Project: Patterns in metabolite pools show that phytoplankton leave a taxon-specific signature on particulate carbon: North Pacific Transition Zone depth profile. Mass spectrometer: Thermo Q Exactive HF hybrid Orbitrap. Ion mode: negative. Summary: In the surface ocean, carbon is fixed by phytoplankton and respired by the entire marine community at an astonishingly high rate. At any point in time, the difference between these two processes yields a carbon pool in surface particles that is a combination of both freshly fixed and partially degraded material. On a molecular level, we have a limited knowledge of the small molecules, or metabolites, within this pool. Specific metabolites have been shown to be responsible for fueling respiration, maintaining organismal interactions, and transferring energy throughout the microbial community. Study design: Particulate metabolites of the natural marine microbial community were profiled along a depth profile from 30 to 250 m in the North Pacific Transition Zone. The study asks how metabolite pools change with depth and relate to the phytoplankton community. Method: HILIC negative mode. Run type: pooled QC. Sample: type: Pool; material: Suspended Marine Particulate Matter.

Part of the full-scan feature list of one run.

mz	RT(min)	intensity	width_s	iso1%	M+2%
194.927	14.84	2.0e8	22	0	9
79.956	14.84	4.6e6	21	-	-
195.927	14.84	3.1e6	21	-	-
176.916	14.84	2.4e6	21	-	-
140.977	14.84	7.2e5	4	-	-
116.934	14.84	6.2e5	223	-	-
100.959	14.84	5.7e5	16	-	-
407.890	14.84	5.0e5	12	-	-
96.959	14.85	1.3e9	24	0	5
97.958	14.85	9.9e6	14	-	-
330.843	14.85	1.7e6	26	-	-
95.983	14.85	4.8e5	5	-	-
97.963	14.87	2.1e6	21	-	-
216.909	14.87	1.4e6	34	-	-
532.769	14.87	1.3e6	22	42	68
510.800	14.87	9.3e5	15	-	-
642.821	14.87	7.9e5	14	-	-
505.857	14.87	7.6e5	13	-	-
390.863	14.87	6.6e5	14	-	-
294.891	14.87	6.5e5	13	-	-
227.556	14.87	5.3e5	21	-	-
314.865	14.88	3.3e7	26	15	24
292.896	14.88	4.3e6	14	-	-
412.833	14.88	4.1e6	24	18	34
196.931	14.88	3.2e6	23	-	-
625.794	14.88	7.7e5	14	-	-
125.899	14.88	6.1e5	11	-	-
84.008	14.88	5.9e5	23	-	-
96.976	14.90	1.7e6	12	-	-
97.205	14.90	1.2e6	5	-	-
96.909	14.90	1.1e6	9	-	-
97.008	14.90	9.7e5	7	-	-
60.870	14.90	7.0e5	6	-	-
95.951	14.91	5.1e5	22	-	-
106.040	14.95	2.2e6	9	-	-
176.997	14.96	7.5e5	8	-	-
109.040	14.96	5.3e5	8	-	-
527.827	14.96	5.1e5	19	-	-
83.024	14.96	5.1e5	13	-	-
60.983	14.98	1.1e6	11	-	-
98.966	14.99	1.7e6	39	-	-
103.998	15.01	1.4e6	30	-	-
123.901	15.07	1.7e6	75	-	-
97.009	15.07	6.3e5	13	-	-
60.992	15.10	7.3e8	654	0	-
61.995	15.10	1.1e7	655	-	-
216.897	15.10	9.1e6	37	16	-
60.008	15.10	2.9e6	70	-	-
106.040	15.10	1.8e6	4	-	-
436.799	15.10	5.2e5	34	-	-
262.903	15.13	6.7e5	31	-	-
434.801	15.16	1.0e6	35	39	-
61.115	15.17	8.5e5	7	-	-
60.870	15.17	7.9e5	4	-	-
96.714	15.17	7.2e5	4	-	-
60.983	15.19	1.2e6	15	-	-
232.875	15.19	5.9e5	37	-	-
218.894	15.20	1.9e6	37	-	-
96.714	15.25	4.8e5	8	-	-
74.993	15.26	4.5e6	14	-	-
107.035	15.26	1.2e6	6	-	-
83.024	15.26	7.7e5	6	-	-
109.040	15.26	7.2e5	14	-	-
274.888	15.26	6.0e5	15	-	-
336.835	15.28	9.0e5	30	32	-
118.941	15.28	5.9e5	26	-	-
136.939	15.29	1.3e7	45	13	12
62.996	15.31	7.7e6	421	-	-
152.917	15.31	8.6e5	42	-	-
256.877	15.31	7.6e5	18	-	-
164.934	15.32	8.7e5	35	-	-
60.870	15.32	8.0e5	5	-	-
125.899	15.32	7.3e5	44	-	-
118.941	15.32	5.6e5	10	-	-
96.969	15.36	3.4e6	52	-	-
60.983	15.37	1.0e6	8	-	-
106.040	15.38	2.5e6	16	6	-
60.967	15.38	1.0e6	5	-	-
132.056	15.42	5.2e5	7	-	-
106.040	15.48	1.8e6	7	-	-
109.040	15.48	5.9e5	10	-	-
60.983	15.49	1.1e6	12	-	-
61.017	15.55	8.9e5	7	-	-
60.967	15.57	1.4e6	7	-	-
166.054	15.58	7.7e5	319	-	-
106.040	15.61	1.9e6	4	-	-
60.983	15.72	1.1e6	13	-	-
134.981	15.78	8.3e5	26	-	-
61.002	15.81	7.8e5	9	-	-
61.017	15.82	9.7e5	7	-	-
60.967	15.82	9.0e5	6	-	-
194.931	15.85	6.3e5	36	-	-
60.981	15.85	6.1e5	5	-	-
337.907	15.88	1.0e6	222	-	-
60.983	16.05	1.0e6	13	-	-
61.017	16.10	1.0e6	5	-	-
60.870	16.14	7.4e5	28	-	-
98.955	16.17	6.1e5	27	-	-
60.967	16.19	1.2e6	11	-	-
106.040	16.23	2.8e6	10	6	-
116.928	16.32	1.2e6	10	-	-
60.983	16.37	1.2e6	19	-	-
98.966	16.38	1.2e6	14	-	-
106.040	16.40	3.2e6	11	-	-
107.035	16.40	1.2e6	5	-	-
109.040	16.40	1.0e6	7	-	-
132.056	16.40	7.4e5	5	-	-
145.051	16.40	5.4e5	5	-	-
91.029	16.41	5.3e5	5	-	-
114.935	16.44	7.7e5	8	-	-
83.024	16.49	9.6e5	5	-	-
68.013	16.49	5.1e5	8	-	-
60.967	16.52	9.6e5	5	-	-
60.870	16.55	6.5e5	10	-	-
114.935	16.56	7.9e5	9	-	-
60.967	16.59	1.1e6	6	-	-
116.928	16.71	1.5e6	24	-	-
133.984	16.71	9.4e5	86	-	-
114.935	16.73	8.6e5	9	-	-
61.002	16.74	7.1e5	4	-	-
114.935	16.80	8.1e5	11	-	-
60.870	16.85	6.7e5	19	-	-
98.966	16.85	5.1e5	5	-	-
107.035	16.88	7.8e5	5	-	-
96.969	16.89	1.4e6	89	-	-
60.967	16.89	1.3e6	10	-	-
98.966	16.89	5.7e5	4	-	-
61.017	16.91	1.2e6	14	-	-
134.981	16.94	1.1e6	30	-	-
60.967	16.95	1.4e6	4	-	-
116.928	16.95	1.3e6	22	-	-
60.983	16.98	1.2e6	15	-	-
98.966	17.01	4.9e5	6	-	-
106.040	17.19	6.4e6	4	-	-
107.035	17.19	2.5e6	5	-	-
109.040	17.19	1.7e6	4	-	-
83.024	17.19	1.7e6	4	-	-
132.056	17.19	1.2e6	5	-	-
91.029	17.19	9.7e5	5	-	-
145.051	17.19	9.4e5	5	-	-
92.024	17.19	7.2e5	5	-	-
68.013	17.19	6.8e5	5	-	-
136.051	17.19	6.6e5	5	-	-
82.029	17.19	5.5e5	4	-	-
122.035	17.19	5.0e5	5	-	-
134.035	17.19	5.0e5	6	-	-
120.056	17.19	4.7e5	6	-	-
60.983	17.30	1.1e6	8	-	-
61.017	17.38	1.1e6	7	-	-
60.983	17.38	1.1e6	18	-	-
114.935	17.54	9.0e5	38	-	-
60.870	17.54	6.5e5	28	-	-
60.008	17.62	2.5e6	39	-	-
115.076	17.62	5.1e5	227	-	-
90.970	17.63	1.8e6	147	-	-
107.035	17.65	8.7e5	6	-	-
132.056	17.65	6.9e5	6	-	-
106.040	17.66	2.4e6	6	7	-
83.024	17.66	7.4e5	6	-	-
60.967	17.68	1.5e6	8	-	-
116.928	17.71	3.7e6	12	-	-
61.017	17.72	9.8e5	12	-	-
60.983	17.72	9.4e5	5	-	-
60.870	17.74	7.9e5	25	-	-
106.040	17.78	2.6e6	9	-	-
60.983	17.80	8.9e5	8	-	-
114.935	17.81	1.1e6	33	-	-
61.017	17.83	8.0e5	5	-	-
135.944	17.90	8.4e5	102	-	-
60.983	17.92	1.1e6	13	-	-
90.970	17.93	1.7e6	16	-	-
76.990	17.95	1.7e6	175	-	-
107.035	17.95	1.1e6	8	-	-
132.056	17.95	6.9e5	5	-	-
60.983	18.10	1.0e6	3	-	-
145.051	18.10	5.6e5	4	-	-
91.029	18.10	5.6e5	4	-	-
60.983	18.22	1.1e6	5	-	-
61.003	18.22	4.8e5	10	-	-
61.017	18.23	1.1e6	26	-	-
61.018	18.31	4.9e5	17	-	-
106.040	18.34	3.4e6	12	-	-
60.870	18.37	4.8e5	8	-	-
60.967	18.40	1.5e6	22	-	-
114.935	18.40	9.6e5	81	-	-
92.024	18.50	5.0e5	8	-	-
83.024	18.52	1.0e6	15	-	-
60.983	18.53	1.1e6	9	-	-
60.983	18.58	9.1e5	3	-	-
109.040	18.62	1.0e6	33	-	-
61.017	18.64	1.1e6	5	-	-
60.967	18.65	1.6e6	7	-	-
61.018	18.65	5.3e5	7	-	-
60.870	18.67	8.6e5	19	-	-
68.013	18.67	5.6e5	5	-	-
60.983	18.79	1.0e6	12	-	-
132.984	18.81	4.1e6	387	-	-
60.008	18.81	2.3e6	75	-	-
60.983	18.93	1.0e6	7	-	-
60.008	19.03	2.1e6	8	-	-
60.870	19.11	7.6e5	9	-	-
61.017	19.14	1.0e6	7	-	-
134.981	19.17	1.3e6	238	-	-
106.040	19.21	3.1e6	14	-	-
107.035	19.21	1.1e6	4	-	-
132.056	19.21	7.0e5	12	-	-
145.051	19.21	4.8e5	5	-	-
60.983	19.24	9.3e5	6	-	-
61.017	19.33	8.1e5	9	-	-
60.967	19.39	1.5e6	5	-	-
60.983	19.51	1.1e6	13	-	-
60.967	19.53	1.5e6	5	-	-
61.017	19.54	8.7e5	9	-	-
60.870	19.56	8.1e5	11	-	-
105.935	19.59	5.1e5	257	-	-
90.970	19.68	1.8e6	48	-	-
60.983	19.68	9.7e5	12	-	-
61.115	19.69	8.7e5	50	-	-
61.017	19.77	9.4e5	11	-	-
145.051	19.77	5.1e5	4	-	-
60.967	19.78	1.0e6	9	-	-
61.017	19.78	5.4e5	9	-	-
115.076	19.83	5.3e5	145	-	-
60.870	19.86	8.2e5	6	-	-
60.983	19.88	1.1e6	9	-	-
60.983	20.01	1.1e6	6	-	-
190.975	20.03	9.3e5	352	-	-
60.870	20.06	7.4e5	8	-	-
61.001	20.06	6.9e5	8	-	-
60.967	20.12	1.5e6	14	-	-
61.017	20.13	1.2e6	9	-	-
106.040	20.16	3.9e6	16	5	-
60.870	20.18	6.0e5	9	-	-
60.983	20.19	1.1e6	5	-	-
60.983	20.24	1.1e6	7	-	-
60.870	20.24	6.0e5	4	-	-
90.970	20.25	1.9e6	22	-	-
83.024	20.27	1.6e6	10	-	-
68.013	20.27	6.9e5	20	-	-
60.983	20.34	1.1e6	11	-	-
90.970	20.39	1.9e6	32	-	-
61.002	20.39	6.5e5	7	-	-
60.967	20.40	1.5e6	13	-	-
133.984	20.45	1.1e6	248	-	-
61.017	20.46	5.7e5	14	-	-
60.983	20.51	8.7e5	5	-	-
102.988	20.52	1.3e6	310	-	-
114.935	20.63	8.7e5	127	-	-
60.983	20.70	1.1e6	13	-	-
61.002	20.72	8.4e5	5	-	-
60.870	20.73	6.5e5	9	-	-
75.993	20.78	1.7e6	392	-	-
106.040	20.79	3.3e6	17	6	-
107.035	20.79	1.3e6	12	-	-
91.029	20.79	6.1e5	24	-	-
60.870	20.88	7.7e5	9	-	-
106.040	20.90	2.5e6	7	-	-
60.983	20.96	1.1e6	4	-	-
74.993	20.97	1.2e7	399	-	-
90.970	20.99	2.0e6	70	-	-
60.870	21.02	7.2e5	9	-	-
60.983	21.04	9.4e5	4	-	-
106.040	21.05	3.2e6	6	-	-
60.967	21.10	1.3e6	5	-	-
60.983	21.10	1.1e6	13	-	-
60.870	21.22	6.4e5	13	-	-
135.944	21.22	5.6e5	24	-	-
133.984	21.23	1.1e6	26	-	-
61.017	21.25	1.0e6	5	-	-
92.024	21.26	6.1e5	14	-	-
60.983	21.38	1.0e6	17	-	-
106.040	21.40	4.0e6	26	-	-
83.024	21.40	1.5e6	14	-	-
68.013	21.40	8.3e5	6	-	-
122.035	21.40	5.7e5	9	-	-
65.013	21.40	5.2e5	18	-	-
82.029	21.40	5.0e5	17	-	-
102.988	21.46	1.2e6	35	-	-
133.984	21.46	1.1e6	33	12	-
76.990	21.47	1.9e6	221	-	-
60.870	21.52	7.7e5	12	-	-
61.001	21.56	1.2e6	52	-	-
83.024	21.58	1.1e6	5	-	-
60.967	21.61	1.4e6	7	-	-
61.017	21.61	8.8e5	9	-	-
61.017	21.61	5.1e5	10	-	-
114.935	21.70	7.4e5	23	-	-
60.983	21.71	1.2e6	12	-	-
60.008	21.73	2.7e6	7	-	-
109.040	21.76	2.1e6	5	-	-
68.013	21.76	1.1e6	4	-	-
60.983	21.77	9.5e5	4	-	-
61.115	21.79	8.4e5	42	-	-
60.870	21.79	7.6e5	11	-	-
60.008	21.80	2.7e6	6	-	-
102.988	21.82	1.2e6	12	-	-
60.870	21.88	7.7e5	7	-	-
60.983	21.91	1.0e6	6	-	-
60.967	21.92	1.5e6	10	-	-
132.983	21.95	3.2e6	4	-	-
106.040	21.98	6.4e7	3	5	-
107.035	21.98	2.4e7	3	-	-
109.040	21.98	2.2e7	3	6	-
122.035	21.98	1.4e7	3	-	-
91.029	21.98	1.3e7	3	-	-
92.024	21.98	1.2e7	3	-	-
136.051	21.98	9.7e6	3	-	-
145.051	21.98	9.0e6	3	-	-
134.035	21.98	9.0e6	3	-	-
148.051	21.98	8.9e6	3	-	-
132.056	21.98	7.5e6	4	-	-
131.035	21.98	6.1e6	3	-	-
163.062	21.98	5.5e6	3	-	-
124.051	21.98	5.2e6	3	-	-
90.009	21.98	5.0e6	5	-	-
121.040	21.98	4.9e6	5	-	-
110.035	21.98	4.9e6	3	-	-
120.056	21.98	4.7e6	5	-	-
105.045	21.98	4.7e6	3	-	-
118.040	21.98	4.4e6	3	-	-
121.051	21.98	4.0e6	3	-	-
133.051	21.98	3.8e6	4	-	-
150.067	21.98	3.7e6	3	-	-
130.040	21.98	3.7e6	3	-	-
123.055	21.98	3.5e6	3	-	-
175.062	21.98	3.5e6	3	-	-
149.046	21.98	3.4e6	4	-	-
81.045	21.98	3.3e6	3	-	-
82.040	21.98	2.9e6	3	-	-
162.067	21.98	2.8e6	4	-	-
159.067	21.98	2.7e6	4	-	-
140.046	21.98	2.7e6	5	-	-
161.046	21.98	2.6e6	5	-	-
111.055	21.98	2.6e6	3	-	-
157.051	21.98	2.5e6	3	-	-
160.051	21.98	2.4e6	4	-	-
146.035	21.98	2.3e6	4	-	-
147.067	21.98	2.3e6	3	-	-
189.078	21.98	2.2e6	5	-	-
117.020	21.98	2.1e6	3	-	-
177.078	21.98	2.1e6	4	-	-
133.040	21.98	2.1e6	5	-	-
138.066	21.98	2.1e6	5	-	-
173.046	21.98	2.1e6	5	-	-
187.062	21.98	2.0e6	3	-	-
151.051	21.98	2.0e6	4	-	-
191.057	21.98	1.8e6	5	-	-
178.062	21.98	1.8e6	4	-	-
179.057	21.98	1.7e6	5	-	-
202.073	21.98	1.5e6	5	-	-
108.056	21.98	1.4e6	4	-	-
172.062	21.98	1.3e6	7	-	-
190.073	21.98	9.8e5	3	-	-
160.062	21.98	9.4e5	7	-	-
